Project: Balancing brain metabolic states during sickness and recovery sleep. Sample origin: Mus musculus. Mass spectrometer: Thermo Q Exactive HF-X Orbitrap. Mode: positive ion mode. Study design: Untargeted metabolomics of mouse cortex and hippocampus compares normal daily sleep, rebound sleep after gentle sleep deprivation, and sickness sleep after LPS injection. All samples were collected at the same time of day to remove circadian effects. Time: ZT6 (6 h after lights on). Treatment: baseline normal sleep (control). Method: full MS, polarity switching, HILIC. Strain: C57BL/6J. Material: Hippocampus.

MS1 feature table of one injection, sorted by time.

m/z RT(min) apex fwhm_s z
802.7563 16.55 3.6e5 9 -
258.8907 16.55 2.7e5 16 -
390.8904 16.57 2.9e6 26 -
412.8724 16.57 2.0e6 16 -
176.9737 16.57 1.8e6 7 -
158.9606 16.57 1.7e6 9 -
212.0982 16.57 1.1e6 5 -
194.0006 16.57 7.6e5 5 -
626.7920 16.57 7.5e5 9 -
648.7741 16.57 2.7e5 8 -
122.0811 16.59 2.8e6 8 -
176.9665 16.59 4.9e5 15 -
434.8545 16.59 4.6e5 15 -
610.8183 16.59 4.0e5 12 -
588.8361 16.63 1.3e6 23 -
212.0889 16.63 4.3e5 11 -
566.8543 16.65 1.2e6 41 -
742.8181 16.65 9.1e5 38 -
572.8623 16.65 6.8e5 60 -
764.8006 16.65 5.8e5 18 -
590.7998 16.65 2.5e5 30 -
176.9662 16.68 7.0e5 16 -
940.7639 16.68 2.5e5 20 -
748.8274 16.70 4.1e5 32 -
114.0662 16.72 2.4e6 103 1
396.8985 16.72 7.8e5 42 -
220.9349 16.72 7.6e5 43 -
308.0907 16.72 6.7e5 151 1
176.9896 16.72 6.5e5 32 -
119.0855 16.72 3.5e5 169 -
193.9925 16.72 2.6e5 20 -
104.0705 16.74 4.6e6 6 -
176.9516 16.76 5.9e5 28 -
212.0893 16.76 4.5e5 14 -
217.9976 16.81 4.0e6 96 -
135.1015 16.81 2.7e6 18 -
132.1018 16.81 2.3e6 5 -
176.9753 16.81 6.5e5 29 -
212.1006 16.81 5.0e5 41 -
104.0705 16.83 4.6e6 15 -
171.1127 16.83 2.8e6 112 -
352.9219 16.83 3.1e5 15 -
176.9669 16.87 6.7e5 19 -
193.9927 16.89 3.0e5 17 -
374.9166 16.91 4.5e6 140 -
194.0844 16.95 4.6e6 61 -
176.9668 16.98 6.9e5 28 -
352.9222 16.98 3.0e5 19 -
194.0203 16.98 2.5e5 16 -
98.9841 17.02 1.0e6 9 -
176.9758 17.06 7.2e5 16 -
902.8095 17.06 3.9e5 116 -
158.9606 17.10 2.7e6 38 -
104.0705 17.13 5.1e6 9 -
122.0811 17.13 2.8e6 23 -
550.8805 17.13 2.6e6 148 -
132.1018 17.13 2.2e6 39 -
726.8457 17.13 9.9e5 141 -
352.9226 17.13 3.3e5 16 -
193.9928 17.13 2.9e5 17 -
212.0892 17.15 4.5e5 34 -
98.9841 17.17 1.2e6 8 -
104.0705 17.19 4.6e6 7 -
176.9883 17.21 3.5e5 10 -
176.9896 17.23 6.9e5 21 -
194.0012 17.23 5.1e5 10 -
194.0037 17.23 3.0e5 6 -
212.1192 17.25 4.0e5 33 -
352.9448 17.25 3.7e5 18 -
124.0968 17.30 2.7e6 55 -
135.1015 17.30 2.7e6 37 -
176.9666 17.30 6.6e5 16 -
212.0895 17.30 4.8e5 30 -
124.0869 17.32 8.5e5 9 -
352.9908 17.32 2.4e5 96 -
193.9926 17.34 3.0e5 12 -
148.0604 17.36 4.8e5 8 -
176.9782 17.38 2.7e5 8 -
178.9753 17.43 1.3e6 150 -
194.0844 17.45 4.9e6 17 -
104.0705 17.45 4.5e6 7 -
124.0869 17.45 8.4e5 26 -
158.9606 17.47 2.9e6 16 -
176.9667 17.47 7.2e5 14 -
193.9765 17.49 2.7e5 104 -
239.9669 17.51 2.7e5 141 -
195.0877 17.55 3.8e5 178 -
193.9929 17.55 2.9e5 34 -
212.0893 17.57 4.5e5 21 -
132.1018 17.58 2.0e6 5 -
177.9745 17.58 1.1e6 110 -
352.9219 17.58 3.9e5 34 -
213.0947 17.58 3.3e5 106 -
98.9841 17.60 1.3e6 25 -
135.1015 17.62 2.5e6 26 -
199.9871 17.62 1.1e6 149 -
529.9021 17.68 3.7e5 135 -
352.9473 17.68 3.6e5 44 -
122.0811 17.72 2.5e6 17 -
354.9389 17.72 1.1e6 141 -
